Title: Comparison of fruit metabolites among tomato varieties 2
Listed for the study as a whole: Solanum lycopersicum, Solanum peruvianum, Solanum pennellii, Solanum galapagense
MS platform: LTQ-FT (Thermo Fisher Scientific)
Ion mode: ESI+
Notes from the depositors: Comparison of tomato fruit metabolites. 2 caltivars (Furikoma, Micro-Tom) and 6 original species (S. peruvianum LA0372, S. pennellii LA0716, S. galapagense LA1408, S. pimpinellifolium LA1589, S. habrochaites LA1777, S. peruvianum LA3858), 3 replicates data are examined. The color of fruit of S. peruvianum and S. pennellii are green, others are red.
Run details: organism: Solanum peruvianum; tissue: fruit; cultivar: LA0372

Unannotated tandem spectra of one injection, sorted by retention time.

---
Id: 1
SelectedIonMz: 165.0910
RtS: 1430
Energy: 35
mzs: [105.145,133.128,135.168,150.087]
intensities: [0.104,0.209,0.161,1.000]

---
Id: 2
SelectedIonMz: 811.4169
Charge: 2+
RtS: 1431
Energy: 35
mzs: [666.206,680.206,680.946,722.792,736.772,737.450,788.377,793.547,1165.522,1222.556]
intensities: [0.085,0.500,0.205,0.129,1.000,0.344,0.172,0.094,0.180,0.081]

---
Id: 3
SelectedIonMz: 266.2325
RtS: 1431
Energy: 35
mzs: [165.992,167.078,195.117,202.020,222.184,223.063,238.028,238.919,249.158,257.948]
intensities: [0.103,0.079,0.074,0.510,0.200,0.068,0.897,0.047,0.091,1.000]

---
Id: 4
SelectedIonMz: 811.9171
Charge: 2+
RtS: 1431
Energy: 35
mzs: [667.007,680.180,680.954,723.186,736.677,737.436,788.841,794.168,1165.547,1166.517]
intensities: [0.110,0.229,0.472,0.146,0.351,1.000,0.190,0.132,0.129,0.144]

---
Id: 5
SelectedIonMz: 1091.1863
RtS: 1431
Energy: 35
mzs: [488.317,691.005,731.579,735.586,742.928,875.506,940.938,1002.650,1018.431,1073.017]
intensities: [0.565,0.092,0.282,0.147,0.592,0.500,0.472,0.168,1.000,0.099]

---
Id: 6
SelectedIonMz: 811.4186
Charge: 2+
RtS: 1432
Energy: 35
mzs: [666.193,680.286,681.074,722.834,736.793,737.530,788.505,793.742,1164.629,1165.537]
intensities: [0.129,0.558,0.120,0.147,1.000,0.359,0.223,0.082,0.087,0.167]

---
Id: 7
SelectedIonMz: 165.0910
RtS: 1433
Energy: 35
mzs: [105.141,133.057,135.086,150.156]
intensities: [0.120,0.229,0.143,1.000]

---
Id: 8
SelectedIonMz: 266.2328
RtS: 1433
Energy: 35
mzs: [173.897,202.069,222.112,222.998,237.928,239.016,248.223,249.134,257.874]
intensities: [0.067,0.567,0.344,0.058,1.000,0.091,0.054,0.055,0.916]

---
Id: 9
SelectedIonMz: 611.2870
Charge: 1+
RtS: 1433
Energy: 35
mzs: [195.085,397.252,398.249,399.241,438.147,448.185,449.290,450.185,579.413,593.354]
intensities: [0.125,0.409,0.599,0.916,0.120,0.149,0.692,1.000,0.413,0.405]

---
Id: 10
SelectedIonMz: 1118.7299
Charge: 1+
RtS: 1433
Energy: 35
mzs: [627.403,642.642,662.280,794.135,956.402,1073.533,1086.140,1088.413]
intensities: [0.192,0.164,0.242,0.141,0.398,0.152,0.110,1.000]

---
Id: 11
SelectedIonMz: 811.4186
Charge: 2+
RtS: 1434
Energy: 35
mzs: [666.196,680.380,722.963,736.850,737.556,788.522,793.601,1164.482,1165.491,1222.572]
intensities: [0.129,0.594,0.158,1.000,0.290,0.214,0.095,0.081,0.194,0.071]

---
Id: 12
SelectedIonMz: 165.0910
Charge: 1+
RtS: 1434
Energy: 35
mzs: [105.144,133.087,135.166,150.037]
intensities: [0.105,0.187,0.119,1.000]

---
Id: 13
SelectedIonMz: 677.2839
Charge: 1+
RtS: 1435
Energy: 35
mzs: [384.867,514.989,519.268,520.018,533.302,587.137,645.130,649.579,659.204,667.980]
intensities: [0.151,0.258,0.132,0.125,0.111,0.239,0.390,0.103,1.000,0.135]

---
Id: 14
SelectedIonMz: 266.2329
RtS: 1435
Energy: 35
mzs: [148.084,166.090,202.045,222.218,223.097,237.953,239.056,249.143,257.989]
intensities: [0.040,0.099,0.557,0.186,0.138,1.000,0.042,0.083,0.896]

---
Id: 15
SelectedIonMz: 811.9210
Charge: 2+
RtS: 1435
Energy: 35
mzs: [666.632,680.641,681.436,723.433,736.630,737.469,788.862,794.198,1165.479,1166.444]
intensities: [0.157,0.520,0.087,0.150,0.291,1.000,0.199,0.126,0.117,0.146]

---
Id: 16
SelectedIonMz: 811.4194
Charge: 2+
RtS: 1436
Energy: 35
mzs: [666.223,680.234,680.995,722.945,736.939,788.566,793.722,1066.412,1164.444,1165.533]
intensities: [0.112,0.363,0.126,0.105,1.000,0.187,0.077,0.066,0.065,0.150]

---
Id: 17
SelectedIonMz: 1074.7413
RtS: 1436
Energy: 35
mzs: [582.391,728.540,746.602,762.052,813.959,894.371,945.394,984.451,1012.533,1045.971]
intensities: [0.448,0.518,0.408,0.342,0.466,1.000,0.619,0.328,0.350,0.382]

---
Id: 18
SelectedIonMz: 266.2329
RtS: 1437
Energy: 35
mzs: [166.103,167.124,173.963,202.016,222.123,233.931,238.076,248.024,249.133,257.934]
intensities: [0.087,0.047,0.081,0.583,0.234,0.042,1.000,0.076,0.163,0.986]

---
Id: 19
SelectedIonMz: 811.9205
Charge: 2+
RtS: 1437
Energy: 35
mzs: [666.693,680.121,680.798,723.206,736.642,737.343,737.951,788.988,1165.543,1166.560]
intensities: [0.183,0.250,0.492,0.168,0.396,1.000,0.307,0.337,0.132,0.176]

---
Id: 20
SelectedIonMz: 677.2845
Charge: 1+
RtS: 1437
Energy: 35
mzs: [283.236,392.704,495.587,500.473,512.163,623.311,641.061,644.847,645.540,659.242]
intensities: [0.128,0.093,0.094,0.107,0.093,0.097,0.443,0.612,0.228,1.000]

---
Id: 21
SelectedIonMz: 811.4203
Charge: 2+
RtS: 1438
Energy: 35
mzs: [666.202,680.249,681.015,722.802,736.762,737.552,788.514,793.646,1164.464,1165.520]
intensities: [0.127,0.468,0.128,0.105,1.000,0.292,0.253,0.116,0.082,0.175]

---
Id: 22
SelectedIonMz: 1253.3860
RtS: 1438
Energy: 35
mzs: [801.327,1091.391,1167.164,1169.949,1173.080,1177.414,1188.924,1226.491]
intensities: [0.050,0.050,0.078,1.000,0.247,0.203,0.564,0.066]

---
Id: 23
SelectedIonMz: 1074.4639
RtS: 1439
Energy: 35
mzs: [438.450,746.405,749.530,866.511,941.869,962.331,1012.431,1032.153,1042.368,1057.571]
intensities: [0.458,0.878,0.614,1.000,0.349,0.415,0.385,0.258,0.253,0.802]

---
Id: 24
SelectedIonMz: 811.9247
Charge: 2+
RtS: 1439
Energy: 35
mzs: [666.848,680.136,681.044,723.174,736.673,737.496,788.833,794.160,1165.534,1166.572]
intensities: [0.097,0.195,0.437,0.172,0.324,1.000,0.224,0.097,0.122,0.167]

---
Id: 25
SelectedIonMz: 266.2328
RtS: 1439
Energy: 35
mzs: [166.092,167.113,174.083,202.017,222.101,223.089,238.045,248.004,249.025,257.890]
intensities: [0.110,0.060,0.084,0.430,0.163,0.070,0.956,0.065,0.181,1.000]

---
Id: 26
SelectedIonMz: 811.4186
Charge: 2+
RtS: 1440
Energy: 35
mzs: [666.523,679.769,680.517,722.957,736.846,737.531,788.325,793.705,1164.589,1165.538]
intensities: [0.151,0.100,0.553,0.156,1.000,0.257,0.141,0.105,0.115,0.210]

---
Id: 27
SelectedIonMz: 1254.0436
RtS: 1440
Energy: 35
mzs: [820.198,909.849,1107.632,1169.819,1185.944,1190.959,1215.735,1223.051,1224.368,1225.094]
intensities: [0.425,0.747,0.492,0.409,0.787,0.676,0.802,0.461,1.000,0.551]

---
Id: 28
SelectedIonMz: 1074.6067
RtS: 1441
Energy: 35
mzs: [456.202,533.224,613.625,723.416,827.989,857.684,858.515,912.086,942.219,1019.868]
intensities: [0.289,0.286,0.415,0.215,0.393,0.670,0.213,0.205,0.599,1.000]

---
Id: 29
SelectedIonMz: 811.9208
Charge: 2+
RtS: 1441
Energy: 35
mzs: [666.188,666.808,680.658,681.508,723.215,736.638,737.480,788.940,1165.497,1166.520]
intensities: [0.078,0.098,0.501,0.129,0.124,0.271,1.000,0.258,0.107,0.155]

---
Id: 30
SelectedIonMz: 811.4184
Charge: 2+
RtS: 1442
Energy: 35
mzs: [666.225,680.251,680.992,722.793,736.764,737.486,788.299,788.903,793.689,1165.496]
intensities: [0.117,0.502,0.198,0.150,1.000,0.323,0.159,0.098,0.113,0.205]

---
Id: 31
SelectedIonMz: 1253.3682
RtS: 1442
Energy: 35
mzs: [548.101,558.076,612.984,744.723,810.301,897.615,1007.943,1048.345,1090.565,1235.943]
intensities: [0.212,0.132,0.301,1.000,0.286,0.205,0.492,0.245,0.378,0.102]

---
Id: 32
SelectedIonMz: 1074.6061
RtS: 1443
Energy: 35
mzs: [381.536,567.081,579.248,618.160,764.380,771.535,912.320,917.338,919.383,942.089]
intensities: [0.286,0.201,1.000,0.705,0.589,0.636,0.799,0.360,0.852,0.437]

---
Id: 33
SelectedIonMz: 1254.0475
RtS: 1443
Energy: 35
mzs: [1143.911,1160.030,1165.545,1169.962,1170.815,1172.865,1188.804,1207.930,1224.724,1227.272]
intensities: [0.365,0.246,0.313,0.853,0.537,0.847,1.000,0.360,0.489,0.253]

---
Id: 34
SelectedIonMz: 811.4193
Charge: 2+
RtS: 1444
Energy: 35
mzs: [666.152,680.180,680.987,723.256,736.762,737.484,788.373,793.605,1164.537,1165.593]
intensities: [0.091,0.508,0.157,0.129,1.000,0.285,0.203,0.109,0.091,0.205]

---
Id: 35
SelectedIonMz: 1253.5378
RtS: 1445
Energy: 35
mzs: [616.511,929.898,1073.074,1098.474,1164.505,1191.237,1229.217,1234.910]
intensities: [1.000,0.186,0.295,0.786,0.489,0.397,0.898,0.270]

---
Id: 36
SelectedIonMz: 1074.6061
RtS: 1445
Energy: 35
mzs: [456.417,601.542,618.321,659.278,747.365,898.697,908.150,1026.064,1045.260,1056.279]
intensities: [0.266,0.263,0.291,0.188,0.263,0.176,0.119,0.391,0.452,1.000]

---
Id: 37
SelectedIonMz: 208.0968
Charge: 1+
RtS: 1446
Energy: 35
mzs: [135.128,138.153,145.937,152.155,162.145,166.090,167.023,185.009,189.990,191.055]
intensities: [0.274,0.534,0.148,0.333,0.116,0.117,1.000,0.210,0.227,0.227]

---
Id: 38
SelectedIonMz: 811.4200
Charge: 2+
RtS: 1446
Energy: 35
mzs: [666.168,680.230,680.915,722.980,736.844,737.551,788.479,793.687,1165.471,1222.547]
intensities: [0.111,0.451,0.200,0.154,1.000,0.257,0.213,0.138,0.222,0.089]

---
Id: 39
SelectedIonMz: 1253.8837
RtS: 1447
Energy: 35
mzs: [1169.823,1172.967,1177.884,1188.632,1193.631,1199.056,1208.092,1209.545,1212.923,1224.372]
intensities: [0.359,0.583,0.288,1.000,0.441,0.437,0.479,0.426,0.774,0.435]

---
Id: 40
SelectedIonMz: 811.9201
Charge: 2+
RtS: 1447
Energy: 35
mzs: [666.948,680.718,681.471,723.660,736.697,737.478,788.854,789.525,1165.566,1166.539]
intensities: [0.114,0.479,0.098,0.094,0.290,1.000,0.203,0.086,0.115,0.168]

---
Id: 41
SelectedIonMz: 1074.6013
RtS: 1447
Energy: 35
mzs: [539.007,563.103,574.369,582.296,594.361,728.320,738.865,846.501,942.705,1056.186]
intensities: [0.216,0.242,0.234,1.000,0.241,0.306,0.470,0.204,0.706,0.676]

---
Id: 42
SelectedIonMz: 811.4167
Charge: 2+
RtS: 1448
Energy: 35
mzs: [666.254,680.200,681.040,723.016,736.817,737.487,788.542,1164.492,1165.473,1222.590]
intensities: [0.144,0.527,0.201,0.169,1.000,0.448,0.260,0.079,0.204,0.105]

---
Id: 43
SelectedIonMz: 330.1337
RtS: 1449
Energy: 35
mzs: [145.054,177.081]
intensities: [0.048,1.000]

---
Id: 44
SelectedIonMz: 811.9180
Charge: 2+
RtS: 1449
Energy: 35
mzs: [666.716,680.166,680.953,723.426,736.312,737.380,788.842,793.858,1165.553,1166.529]
intensities: [0.091,0.162,0.359,0.094,0.090,1.000,0.157,0.058,0.083,0.121]

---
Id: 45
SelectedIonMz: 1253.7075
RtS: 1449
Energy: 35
mzs: [780.708,1067.372,1071.058,1098.210,1106.751,1169.858,1170.483,1184.199,1207.762,1236.184]
intensities: [0.349,0.102,0.122,0.276,0.145,1.000,0.296,0.449,0.142,0.450]

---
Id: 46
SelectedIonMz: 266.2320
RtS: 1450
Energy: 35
mzs: [166.062,167.059,202.013,222.143,223.146,237.964,239.045,248.154,249.142,258.215]
intensities: [0.200,0.129,0.565,0.215,0.079,1.000,0.057,0.074,0.258,0.448]

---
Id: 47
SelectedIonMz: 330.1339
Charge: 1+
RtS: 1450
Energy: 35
mzs: [145.140,177.066]
intensities: [0.045,1.000]

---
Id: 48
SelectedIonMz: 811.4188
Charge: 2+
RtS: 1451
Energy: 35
mzs: [666.219,680.262,680.966,722.826,736.771,737.410,788.657,1164.524,1165.530,1222.548]
intensities: [0.118,0.467,0.163,0.105,1.000,0.287,0.221,0.095,0.172,0.072]

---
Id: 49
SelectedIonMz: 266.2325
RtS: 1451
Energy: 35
mzs: [138.090,166.105,167.005,174.001,195.045,201.967,222.125,223.049,237.992,249.059]
intensities: [0.071,0.167,0.139,0.165,0.070,0.802,0.299,0.083,1.000,0.125]

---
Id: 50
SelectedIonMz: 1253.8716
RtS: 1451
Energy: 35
mzs: [712.925,1058.337,1087.421,1113.598,1169.945,1171.395,1188.798,1189.719,1208.397,1235.410]
intensities: [0.056,0.078,0.064,0.176,1.000,0.059,0.334,0.068,0.145,0.057]

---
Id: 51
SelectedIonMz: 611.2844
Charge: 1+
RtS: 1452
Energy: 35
mzs: [195.013,397.214,398.256,399.268,448.217,449.259,450.228,578.822,579.422,593.340]
intensities: [0.159,0.354,0.656,0.800,0.168,0.621,1.000,0.166,0.339,0.438]

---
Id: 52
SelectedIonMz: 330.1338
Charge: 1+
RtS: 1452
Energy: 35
mzs: [177.018]
intensities: [1.000]

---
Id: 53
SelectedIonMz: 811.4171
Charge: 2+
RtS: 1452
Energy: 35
mzs: [666.255,680.200,680.993,723.008,736.583,737.215,788.532,793.584,1066.465,1165.543]
intensities: [0.129,0.508,0.138,0.158,0.425,1.000,0.244,0.087,0.079,0.193]

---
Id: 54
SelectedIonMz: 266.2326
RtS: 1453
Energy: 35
mzs: [166.034,167.069,174.170,201.951,222.126,223.066,237.962,248.105,249.197,258.319]
intensities: [0.098,0.056,0.052,0.609,0.251,0.091,1.000,0.052,0.291,0.413]

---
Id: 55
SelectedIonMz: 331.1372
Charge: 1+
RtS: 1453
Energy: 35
mzs: [145.053,146.112,177.067,178.045]
intensities: [0.051,0.047,0.866,1.000]

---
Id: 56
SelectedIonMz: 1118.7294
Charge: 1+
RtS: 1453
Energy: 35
mzs: [421.282,438.979,699.135,777.667,902.169,917.966,954.307,957.573,1082.585,1099.827]
intensities: [0.470,0.496,0.598,0.925,0.625,0.778,0.604,0.363,1.000,0.700]

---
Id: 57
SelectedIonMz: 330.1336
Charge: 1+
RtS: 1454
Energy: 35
mzs: [145.111,177.074]
intensities: [0.052,1.000]

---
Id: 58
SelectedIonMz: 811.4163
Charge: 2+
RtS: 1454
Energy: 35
mzs: [666.461,680.379,722.800,736.920,788.341,789.139,793.900,1164.717,1165.557,1222.498]
intensities: [0.101,0.578,0.084,1.000,0.116,0.091,0.108,0.104,0.173,0.083]

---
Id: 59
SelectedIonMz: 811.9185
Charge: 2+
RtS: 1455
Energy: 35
mzs: [666.989,680.232,680.976,723.229,736.648,737.427,788.782,794.024,1165.597,1166.548]
intensities: [0.134,0.274,0.382,0.109,0.359,1.000,0.190,0.127,0.116,0.152]

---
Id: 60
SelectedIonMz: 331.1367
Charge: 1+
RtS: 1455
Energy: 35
mzs: [145.145,177.085,178.059]
intensities: [0.050,0.911,1.000]

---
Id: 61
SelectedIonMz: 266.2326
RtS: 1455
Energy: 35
mzs: [166.100,174.074,202.040,222.076,223.121,237.977,248.278,249.198,251.084,258.315]
intensities: [0.159,0.083,0.762,0.298,0.103,1.000,0.090,0.157,0.073,0.491]

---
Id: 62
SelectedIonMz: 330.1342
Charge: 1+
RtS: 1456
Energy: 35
mzs: [145.105,177.031]
intensities: [0.052,1.000]

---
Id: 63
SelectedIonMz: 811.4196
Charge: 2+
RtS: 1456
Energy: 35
mzs: [666.587,680.252,680.881,722.927,736.778,737.414,788.517,793.560,1164.673,1165.595]
intensities: [0.147,0.493,0.122,0.201,1.000,0.326,0.221,0.101,0.092,0.164]

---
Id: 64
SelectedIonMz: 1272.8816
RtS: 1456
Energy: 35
mzs: [456.186,521.236,705.711,916.413,990.377,1102.264,1197.346,1207.557,1227.517,1254.413]
intensities: [0.475,0.703,0.489,0.536,0.483,0.462,0.449,1.000,0.914,0.435]

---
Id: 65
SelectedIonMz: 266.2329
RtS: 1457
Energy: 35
mzs: [165.993,173.938,174.852,201.986,203.054,222.100,238.021,248.148,249.217,258.199]
intensities: [0.167,0.085,0.051,0.525,0.046,0.200,1.000,0.100,0.101,0.654]

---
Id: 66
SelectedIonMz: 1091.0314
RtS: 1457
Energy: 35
mzs: [422.497,485.381,634.545,910.199,935.244,958.636,1030.420,1072.706,1073.756,1074.488]
intensities: [0.141,0.132,0.232,0.133,0.392,0.163,0.158,1.000,0.341,0.363]

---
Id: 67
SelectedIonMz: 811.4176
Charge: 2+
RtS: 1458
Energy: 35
mzs: [666.583,679.785,680.491,722.779,736.786,737.558,788.557,793.688,1165.535,1222.511]
intensities: [0.118,0.114,0.561,0.113,1.000,0.290,0.292,0.115,0.168,0.108]

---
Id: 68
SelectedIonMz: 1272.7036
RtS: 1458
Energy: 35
mzs: [786.395,1184.654,1189.065,1190.184,1208.313,1227.233,1230.026,1240.671,1243.748,1246.705]
intensities: [0.296,0.457,1.000,0.248,0.592,0.440,0.345,0.663,0.679,0.878]

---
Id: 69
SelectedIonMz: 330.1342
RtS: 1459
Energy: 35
mzs: [145.084,177.087]
intensities: [0.047,1.000]

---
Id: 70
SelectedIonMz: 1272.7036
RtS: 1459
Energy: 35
mzs: [484.263,645.524,786.372,883.436,945.538,1180.628,1214.601,1230.524,1242.324,1254.502]
intensities: [0.500,0.484,0.389,1.000,0.505,0.646,0.644,0.527,0.639,0.395]

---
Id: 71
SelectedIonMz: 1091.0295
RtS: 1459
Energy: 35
mzs: [736.222,891.982,928.598,977.456,1044.396,1049.926,1063.287,1072.330,1073.762,1074.886]
intensities: [0.230,0.383,0.175,0.193,0.244,1.000,0.333,0.328,0.339,0.193]

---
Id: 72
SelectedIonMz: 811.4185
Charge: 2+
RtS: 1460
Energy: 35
mzs: [666.500,680.405,722.778,728.379,736.947,788.688,793.613,1164.453,1165.518,1222.464]
intensities: [0.100,0.498,0.084,0.059,1.000,0.173,0.075,0.059,0.146,0.074]

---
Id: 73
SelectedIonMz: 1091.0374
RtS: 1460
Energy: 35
mzs: [371.423,867.557,911.739,934.729,1006.017,1010.553,1016.270,1019.281,1036.619,1076.165]
intensities: [1.000,0.463,0.471,0.534,0.886,0.869,0.451,0.646,0.557,0.364]

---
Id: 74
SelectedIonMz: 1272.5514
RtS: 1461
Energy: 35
mzs: [790.434,819.453,842.094,984.928,1026.990,1057.260,1140.844,1156.687,1207.690,1253.124]
intensities: [0.642,0.372,0.284,0.300,0.346,0.267,0.562,0.291,1.000,0.558]

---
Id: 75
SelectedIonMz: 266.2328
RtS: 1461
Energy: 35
mzs: [166.079,195.240,202.034,222.176,223.063,237.961,239.089,248.261,249.163,258.251]
intensities: [0.105,0.051,0.454,0.243,0.053,1.000,0.055,0.051,0.288,0.238]

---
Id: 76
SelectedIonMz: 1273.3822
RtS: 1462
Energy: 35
mzs: [1122.681,1189.030,1192.203,1207.958,1211.080,1227.016,1228.121,1243.868]
intensities: [0.162,0.700,0.203,1.000,0.138,0.152,0.346,0.228]

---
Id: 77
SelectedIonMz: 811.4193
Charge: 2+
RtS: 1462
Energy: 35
mzs: [666.189,679.832,680.523,722.973,736.905,788.337,789.042,794.058,1164.543,1165.552]
intensities: [0.136,0.082,0.500,0.125,1.000,0.162,0.092,0.072,0.077,0.163]

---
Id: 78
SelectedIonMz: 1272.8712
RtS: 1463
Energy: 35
mzs: [572.458,636.265,789.609,972.281,1101.521,1102.144,1121.650,1150.472,1189.173,1243.920]
intensities: [0.215,0.288,0.793,0.304,0.472,0.145,0.879,0.560,1.000,0.323]

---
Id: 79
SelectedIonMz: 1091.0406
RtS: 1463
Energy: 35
mzs: [564.283,569.723,576.112,636.106,747.591,772.375,907.494,928.464,942.720,1073.580]
intensities: [0.539,0.350,0.309,0.452,0.507,1.000,0.396,0.459,0.523,0.519]

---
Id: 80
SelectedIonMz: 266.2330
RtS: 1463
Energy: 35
mzs: [166.174,167.042,202.035,222.137,238.036,258.297]
intensities: [0.094,0.080,0.458,0.169,1.000,0.310]

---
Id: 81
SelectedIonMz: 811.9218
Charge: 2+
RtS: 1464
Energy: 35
mzs: [666.794,680.345,681.047,723.563,736.801,737.530,789.009,794.167,1165.552,1166.604]
intensities: [0.159,0.323,0.309,0.140,0.392,1.000,0.256,0.116,0.140,0.165]

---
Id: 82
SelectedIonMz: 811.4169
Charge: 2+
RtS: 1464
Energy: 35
mzs: [666.371,680.242,680.873,723.030,736.935,788.529,1066.478,1164.496,1165.475,1222.561]
intensities: [0.143,0.456,0.109,0.117,1.000,0.179,0.064,0.070,0.154,0.077]

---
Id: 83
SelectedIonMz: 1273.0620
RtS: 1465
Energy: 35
mzs: [1184.352,1191.430,1192.203,1206.211,1227.170,1228.060,1239.788,1243.507,1251.099,1255.722]
intensities: [0.216,0.270,0.450,0.702,0.366,0.331,0.398,1.000,0.278,0.375]

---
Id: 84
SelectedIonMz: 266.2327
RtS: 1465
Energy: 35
mzs: [138.076,166.126,167.054,174.016,202.033,222.149,223.071,237.922,239.004,258.194]
intensities: [0.045,0.089,0.061,0.085,0.449,0.125,0.114,1.000,0.052,0.431]

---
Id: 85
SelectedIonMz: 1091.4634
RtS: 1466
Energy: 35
mzs: [764.323,809.410,820.419,929.520,944.714,963.785,985.965,1005.155,1005.764,1062.980]
intensities: [0.222,0.364,0.177,0.252,0.195,0.257,0.857,1.000,0.396,0.231]

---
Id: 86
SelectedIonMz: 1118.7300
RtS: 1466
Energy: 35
mzs: [547.212,776.160,795.505,929.201,995.517,1074.662,1076.435]
intensities: [0.602,0.416,0.437,0.264,0.240,0.189,1.000]

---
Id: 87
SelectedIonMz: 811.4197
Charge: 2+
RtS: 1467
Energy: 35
mzs: [666.247,680.205,681.041,722.729,736.935,788.505,1066.498,1164.446,1165.660,1222.461]
intensities: [0.099,0.406,0.095,0.059,1.000,0.176,0.061,0.060,0.125,0.075]

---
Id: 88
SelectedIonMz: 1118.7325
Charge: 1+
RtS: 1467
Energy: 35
mzs: [404.654,455.414,485.757,499.353,524.961,794.408,892.503,1050.373,1068.213,1096.391]
intensities: [0.083,0.122,0.260,0.363,0.208,1.000,0.672,0.190,0.421,0.675]

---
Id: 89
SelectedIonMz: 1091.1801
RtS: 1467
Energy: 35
mzs: [338.157,472.287,616.213,751.501,806.351,958.653,1028.923,1047.227,1064.851,1072.542]
intensities: [0.326,0.179,0.202,0.384,0.176,0.185,0.302,0.370,1.000,0.746]

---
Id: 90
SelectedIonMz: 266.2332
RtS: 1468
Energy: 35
mzs: [166.106,166.944,173.972,202.014,222.164,223.083,237.926,248.065,249.064,258.316]
intensities: [0.103,0.069,0.066,0.655,0.129,0.094,1.000,0.056,0.140,0.593]

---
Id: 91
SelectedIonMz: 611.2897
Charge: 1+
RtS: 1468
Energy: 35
mzs: [367.218,397.248,398.234,399.331,438.295,448.181,449.253,450.264,579.358,593.267]
intensities: [0.113,0.305,0.625,0.790,0.109,0.135,0.650,1.000,0.462,0.411]

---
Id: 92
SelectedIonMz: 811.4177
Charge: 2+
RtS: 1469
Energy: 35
mzs: [666.350,680.367,723.133,736.781,737.500,788.486,1066.491,1164.547,1165.520,1222.514]
intensities: [0.165,0.609,0.139,1.000,0.314,0.225,0.076,0.085,0.203,0.083]

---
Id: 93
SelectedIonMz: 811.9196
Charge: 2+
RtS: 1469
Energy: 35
mzs: [666.696,680.165,680.948,723.509,736.848,737.578,788.977,794.474,1165.497,1166.526]
intensities: [0.154,0.304,0.657,0.163,0.777,1.000,0.343,0.094,0.161,0.174]

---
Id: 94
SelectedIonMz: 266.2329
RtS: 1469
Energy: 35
mzs: [166.178,166.956,174.054,201.977,203.035,222.151,223.065,237.965,248.215,258.304]
intensities: [0.129,0.119,0.054,0.483,0.056,0.207,0.057,1.000,0.063,0.272]

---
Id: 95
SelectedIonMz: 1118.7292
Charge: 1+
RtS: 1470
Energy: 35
mzs: [485.262,746.733,795.221,827.398,956.423,979.498,986.818,1031.241,1100.279,1101.787]
intensities: [1.000,0.190,0.335,0.561,0.899,0.958,0.589,0.342,0.750,0.272]

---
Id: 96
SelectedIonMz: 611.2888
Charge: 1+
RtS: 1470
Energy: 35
mzs: [397.255,398.204,399.209,437.138,438.231,448.182,449.200,450.242,579.409,593.290]
intensities: [0.358,0.576,0.864,0.113,0.119,0.186,0.688,1.000,0.418,0.385]

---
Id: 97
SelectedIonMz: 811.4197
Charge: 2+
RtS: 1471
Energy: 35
mzs: [666.563,680.234,681.048,723.093,736.811,737.503,788.427,793.704,1165.548,1222.513]
intensities: [0.149,0.607,0.192,0.142,1.000,0.425,0.291,0.102,0.169,0.106]

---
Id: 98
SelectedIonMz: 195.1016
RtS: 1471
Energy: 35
mzs: [135.145,138.062,150.012,163.184,164.063,165.140,180.047]
intensities: [0.050,0.103,0.048,0.070,0.107,0.107,1.000]

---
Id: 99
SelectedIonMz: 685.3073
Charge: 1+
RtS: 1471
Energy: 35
mzs: [275.200,419.187,437.175,504.240,505.387,516.142,523.133,526.179,655.910,667.085]
intensities: [0.492,0.161,0.096,0.181,0.208,0.204,1.000,0.100,0.095,0.198]

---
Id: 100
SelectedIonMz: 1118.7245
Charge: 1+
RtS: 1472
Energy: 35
mzs: [566.435,758.242,809.249,814.153,860.241,926.295,954.687,956.761,971.459,1000.865]
intensities: [0.747,0.512,0.261,0.697,0.631,0.555,1.000,0.789,0.403,0.445]

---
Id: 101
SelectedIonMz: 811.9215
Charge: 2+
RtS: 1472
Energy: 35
mzs: [667.021,680.047,680.958,723.533,736.899,737.547,788.982,794.587,1165.478,1166.490]
intensities: [0.171,0.321,0.595,0.171,0.597,1.000,0.402,0.119,0.122,0.177]

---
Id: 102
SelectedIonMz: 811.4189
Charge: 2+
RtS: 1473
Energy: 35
mzs: [666.227,679.817,680.479,722.791,736.918,788.275,788.940,793.655,1165.592,1222.547]
intensities: [0.138,0.079,0.440,0.112,1.000,0.128,0.080,0.075,0.146,0.078]

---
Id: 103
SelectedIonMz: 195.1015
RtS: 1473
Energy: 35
mzs: [135.035,138.081,150.153,163.074,164.063,165.141,180.086]
intensities: [0.041,0.083,0.042,0.089,0.091,0.087,1.000]

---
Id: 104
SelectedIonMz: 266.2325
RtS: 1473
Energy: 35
mzs: [166.126,167.044,195.142,201.967,222.009,223.055,238.038,249.048,257.941]
intensities: [0.162,0.110,0.052,0.454,0.145,0.110,1.000,0.053,0.903]

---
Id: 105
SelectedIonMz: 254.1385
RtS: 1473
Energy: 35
mzs: [119.014,184.209,196.092,208.144,209.210,213.089,226.012,236.172,237.101,239.050]
intensities: [0.152,0.131,0.190,0.389,0.584,0.329,0.242,1.000,0.701,0.183]

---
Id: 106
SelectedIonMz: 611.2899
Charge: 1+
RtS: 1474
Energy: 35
mzs: [194.956,397.204,398.333,399.273,438.270,448.245,449.233,450.273,579.326,593.319]
intensities: [0.108,0.341,0.613,0.839,0.127,0.179,0.613,1.000,0.425,0.329]

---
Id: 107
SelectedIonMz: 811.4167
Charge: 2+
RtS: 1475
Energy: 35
mzs: [666.442,680.376,722.961,728.230,736.786,737.465,788.477,1164.455,1165.519,1222.486]
intensities: [0.227,0.729,0.183,0.075,1.000,0.363,0.268,0.079,0.174,0.077]

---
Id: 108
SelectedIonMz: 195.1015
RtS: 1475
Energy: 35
mzs: [138.111,150.045,163.014,164.059,165.089,180.100]
intensities: [0.125,0.048,0.073,0.122,0.089,1.000]

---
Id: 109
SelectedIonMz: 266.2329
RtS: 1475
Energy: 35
mzs: [138.142,166.068,174.059,202.134,222.117,223.270,238.032,239.001,249.203,258.242]
intensities: [0.068,0.155,0.111,0.693,0.179,0.087,1.000,0.057,0.106,0.531]

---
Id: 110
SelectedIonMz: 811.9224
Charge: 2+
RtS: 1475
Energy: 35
mzs: [666.693,680.667,681.489,723.311,737.184,737.941,789.053,794.608,1165.697,1166.573]
intensities: [0.120,0.443,0.095,0.088,1.000,0.209,0.195,0.106,0.110,0.131]

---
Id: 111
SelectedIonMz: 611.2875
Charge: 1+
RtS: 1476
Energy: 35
mzs: [195.117,367.209,397.254,398.224,399.319,448.242,449.264,450.249,579.170,593.310]
intensities: [0.123,0.114,0.393,0.643,0.891,0.185,0.653,1.000,0.371,0.409]

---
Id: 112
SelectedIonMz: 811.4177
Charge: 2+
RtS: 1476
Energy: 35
mzs: [666.338,680.222,680.984,722.778,736.763,737.472,788.352,793.633,1164.583,1165.545]
intensities: [0.176,0.535,0.191,0.136,1.000,0.395,0.228,0.106,0.102,0.219]

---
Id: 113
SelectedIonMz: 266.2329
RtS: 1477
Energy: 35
mzs: [166.049,202.005,222.172,223.044,237.951,249.172,257.847]
intensities: [0.101,0.481,0.213,0.070,0.953,0.142,1.000]

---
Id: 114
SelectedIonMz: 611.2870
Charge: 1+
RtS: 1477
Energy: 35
mzs: [195.065,367.330,397.242,398.242,399.318,448.188,449.244,450.304,579.264,593.363]
intensities: [0.139,0.183,0.401,0.652,1.000,0.166,0.638,0.954,0.508,0.401]

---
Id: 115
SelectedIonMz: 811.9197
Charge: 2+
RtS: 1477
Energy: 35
mzs: [666.938,680.187,680.926,723.166,737.121,738.022,788.958,794.215,1165.499,1166.552]
intensities: [0.099,0.205,0.330,0.126,1.000,0.187,0.198,0.133,0.105,0.157]

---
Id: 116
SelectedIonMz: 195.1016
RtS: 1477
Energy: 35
mzs: [138.112,150.095,163.050,164.123,165.114,180.084]
intensities: [0.280,0.059,0.076,0.110,0.109,1.000]

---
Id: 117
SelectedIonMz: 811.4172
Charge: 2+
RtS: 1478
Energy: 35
mzs: [666.196,680.290,680.976,722.916,736.974,788.515,793.591,1164.757,1165.591,1222.555]
intensities: [0.112,0.376,0.112,0.102,1.000,0.158,0.061,0.081,0.119,0.080]

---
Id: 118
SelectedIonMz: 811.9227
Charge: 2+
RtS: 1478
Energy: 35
mzs: [667.029,680.170,680.825,723.637,736.691,737.486,788.978,794.496,1165.524,1166.509]
intensities: [0.117,0.255,0.355,0.114,0.415,1.000,0.237,0.097,0.111,0.124]
